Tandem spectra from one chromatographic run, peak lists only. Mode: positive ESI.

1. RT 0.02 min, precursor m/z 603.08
#1 305.279 15
#2 373.230 18
#3 384.203 27
#4 387.252 14
#5 430.210 14
#6 478.309 15
#7 482.322 23
#8 484.226 16
#9 485.286 14
#10 498.276 45
#11 499.376 19
#12 528.172 56
#13 529.252 23
#14 530.174 31
#15 543.509 30
#16 544.431 34
#17 574.316 100
#18 585.473 22

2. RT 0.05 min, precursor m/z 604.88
#1 319.205 26
#2 355.718 34
#3 391.309 38
#4 442.994 21
#5 463.182 46
#6 472.386 28
#7 473.937 29
#8 476.336 59
#9 485.939 45
#10 503.235 19
#11 529.014 47
#12 530.041 38
#13 545.294 100
#14 546.403 46
#15 547.411 22
#16 586.109 18
#17 586.835 33
#18 588.126 27

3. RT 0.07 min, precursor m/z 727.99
#1 543.431 8
#2 545.471 9
#3 602.309 5
#4 623.392 4
#5 653.246 10
#6 667.391 100
#7 668.455 40
#8 669.375 40
#9 699.282 22
#10 700.218 8

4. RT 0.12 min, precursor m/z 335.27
#1 148.075 36
#2 180.110 17
#3 201.982 20
#4 208.217 18
#5 209.139 14
#6 223.028 10
#7 235.166 21
#8 260.067 14
#9 262.206 25
#10 263.151 21
#11 277.224 31
#12 278.165 12
#13 303.154 21
#14 305.203 100
#15 306.129 22
#16 307.118 33
#17 317.101 32
#18 317.924 14

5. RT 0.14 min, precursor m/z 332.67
#1 135.997 8
#2 147.943 12
#3 149.914 6
#4 186.020 35
#5 201.776 15
#6 206.233 22
#7 207.114 21
#8 208.142 6
#9 227.976 6
#10 233.132 5
#11 261.061 100
#12 262.099 9
#13 273.239 11
#14 275.015 7
#15 301.309 15
#16 305.061 21
#17 313.192 6
#18 315.225 13

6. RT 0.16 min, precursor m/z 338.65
#1 185.829 22
#2 192.015 30
#3 206.951 54
#4 208.022 39
#5 211.225 26
#6 223.093 50
#7 226.871 25
#8 242.260 25
#9 261.848 29
#10 277.036 35
#11 279.063 100
#12 281.221 28
#13 293.870 43
#14 307.370 59
#15 312.335 22
#16 319.385 61
#17 320.085 37
#18 321.317 30

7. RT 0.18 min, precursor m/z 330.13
#1 148.018 61
#2 150.848 7
#3 160.018 8
#4 166.209 8
#5 172.110 8
#6 178.040 11
#7 182.094 7
#8 196.017 22
#9 206.159 100
#10 214.182 9
#11 242.910 8
#12 258.083 9
#13 272.869 14
#14 283.130 10
#15 296.825 17
#16 297.883 8
#17 312.094 14
#18 313.334 19

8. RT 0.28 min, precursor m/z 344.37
#1 161.181 11
#2 182.843 16
#3 187.105 11
#4 193.955 5
#5 199.256 7
#6 255.036 39
#7 284.283 46
#8 285.308 32
#9 297.370 12
#10 298.210 5
#11 311.284 100
#12 312.074 11
#13 313.074 11
#14 325.217 35

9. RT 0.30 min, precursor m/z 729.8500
#1 545.538 16
#2 546.455 10
#3 669.425 100
#4 670.400 35
#5 671.484 23

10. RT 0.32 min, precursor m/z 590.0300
#1 251.122 28
#2 253.262 11
#3 307.021 19
#4 361.442 10
#5 417.071 9
#6 463.963 28
#7 465.374 26
#8 501.262 20
#9 515.923 15
#10 517.626 29
#11 528.489 21
#12 530.404 9
#13 531.579 45
#14 544.356 100
#15 546.260 34
#16 557.457 17
#17 571.661 10
#18 573.306 11

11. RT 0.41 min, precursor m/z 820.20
#1 637.338 11
#2 759.504 16
#3 760.693 15
#4 761.409 100

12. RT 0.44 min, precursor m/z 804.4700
#1 621.459 34
#2 622.612 5
#3 744.552 20
#4 745.455 100
#5 746.511 11
#6 760.435 5

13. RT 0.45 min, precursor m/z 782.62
#1 598.492 6
#2 599.514 30
#3 721.808 6
#4 722.764 39
#5 723.531 100
#6 724.474 13

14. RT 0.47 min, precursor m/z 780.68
#1 597.467 28
#2 598.523 12
#3 721.391 100
#4 722.436 37

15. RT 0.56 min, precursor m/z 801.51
#1 619.650 5
#2 741.353 100
#3 742.384 45
#4 743.491 18
#5 759.507 9

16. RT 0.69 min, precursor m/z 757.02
#1 551.579 4
#2 572.693 11
#3 573.521 18
#4 695.817 11
#5 696.733 66
#6 697.486 100
#7 698.491 12

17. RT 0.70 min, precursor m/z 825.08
#1 641.381 6
#2 764.420 31
#3 765.435 100
#4 766.414 32

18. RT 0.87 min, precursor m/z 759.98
#1 575.493 10
#2 577.493 5
#3 619.463 5
#4 634.482 5
#5 635.534 9
#6 698.742 19
#7 699.472 100
#8 700.504 47
#9 701.388 34
#10 717.490 7

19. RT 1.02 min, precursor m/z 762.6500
#1 621.435 53
#2 622.442 7
#3 637.426 11
#4 639.558 6
#5 702.254 20
#6 703.295 26
#7 704.389 12
#8 718.665 5
#9 719.407 100
#10 720.538 14

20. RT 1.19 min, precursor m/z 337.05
#1 109.083 29
#2 180.981 17
#3 182.163 26
#4 194.049 22
#5 202.036 100
#6 204.060 50
#7 218.946 21
#8 236.298 22
#9 247.036 39
#10 264.125 47
#11 265.175 80
#12 267.196 21
#13 276.229 42
#14 277.110 45
#15 295.245 19
#16 305.163 34
#17 308.698 25
#18 319.341 56

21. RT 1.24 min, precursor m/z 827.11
#1 544.193 5
#2 643.374 9
#3 765.721 10
#4 766.461 75
#5 767.468 100
#6 768.533 44

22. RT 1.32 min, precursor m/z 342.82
#1 115.113 18
#2 132.957 24
#3 144.133 15
#4 173.182 9
#5 187.163 9
#6 199.068 39
#7 209.771 11
#8 211.115 27
#9 229.876 12
#10 268.008 11
#11 271.172 19
#12 310.101 100
#13 325.308 23

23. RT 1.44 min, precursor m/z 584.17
#1 304.123 11
#2 450.835 47
#3 451.784 15
#4 452.989 26
#5 465.703 13
#6 466.990 32
#7 467.952 12
#8 507.368 13
#9 508.905 18
#10 509.779 32
#11 510.783 15
#12 523.332 18
#13 524.210 56
#14 525.306 100
#15 527.119 25
#16 551.262 13
#17 555.349 13
#18 566.667 19

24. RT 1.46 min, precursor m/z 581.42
#1 261.133 80
#2 330.003 20
#3 342.123 73
#4 433.319 37
#5 449.804 26
#6 452.730 30
#7 455.119 35
#8 465.083 39
#9 468.782 25
#10 506.864 21
#11 507.767 61
#12 521.446 62
#13 523.204 100
#14 534.100 69
#15 537.319 37
#16 544.469 23
#17 545.089 32
#18 549.523 52

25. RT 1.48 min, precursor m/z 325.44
#1 141.168 11
#2 167.041 5
#3 191.890 13
#4 193.995 12
#5 222.062 4
#6 248.941 16
#7 251.937 11
#8 265.183 21
#9 268.228 5
#10 279.184 6
#11 280.284 13
#12 289.034 4
#13 294.029 100

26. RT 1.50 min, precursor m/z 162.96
#1 60.002 97
#2 85.007 9
#3 102.133 41
#4 102.918 100
#5 104.025 6

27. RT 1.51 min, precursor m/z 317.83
#1 112.926 51
#2 156.198 36
#3 161.166 16
#4 166.991 21
#5 169.971 46
#6 185.964 16
#7 186.999 16
#8 192.149 26
#9 201.929 81
#10 202.973 51
#11 227.272 15
#12 244.995 23
#13 258.183 100
#14 260.190 19
#15 260.838 22
#16 273.013 18
#17 285.164 46
#18 287.274 29

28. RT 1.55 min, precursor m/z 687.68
#1 319.299 4
#2 349.228 4
#3 505.497 13
#4 554.885 4
#5 555.839 5
#6 571.856 4
#7 611.809 4
#8 612.774 4
#9 613.772 4
#10 627.325 55
#11 628.597 24
#12 629.378 100

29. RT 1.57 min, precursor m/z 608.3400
#1 473.902 17
#2 475.798 27
#3 485.270 28
#4 489.960 20
#5 490.767 14
#6 507.558 17
#7 532.979 30
#8 533.892 50
#9 546.897 18
#10 547.653 54
#11 548.481 100
#12 549.504 39
#13 550.998 14
#14 561.529 16
#15 562.345 26
#16 568.705 14
#17 575.530 19
#18 577.834 17

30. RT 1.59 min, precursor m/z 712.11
#1 527.507 6
#2 529.545 9
#3 576.547 6
#4 577.910 9
#5 578.887 11
#6 579.776 4
#7 580.817 6
#8 596.705 6
#9 635.690 4
#10 636.727 7
#11 637.817 5
#12 651.334 100
#13 652.471 42
#14 653.417 77
#15 654.388 5
#16 667.365 6
#17 669.440 7
#18 675.768 4

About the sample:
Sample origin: Mus musculus
Mass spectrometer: LTQ FT
Material: trunk tissue section
Project: mouse embryo tissue section nanoDESI data dependent collection
Accession: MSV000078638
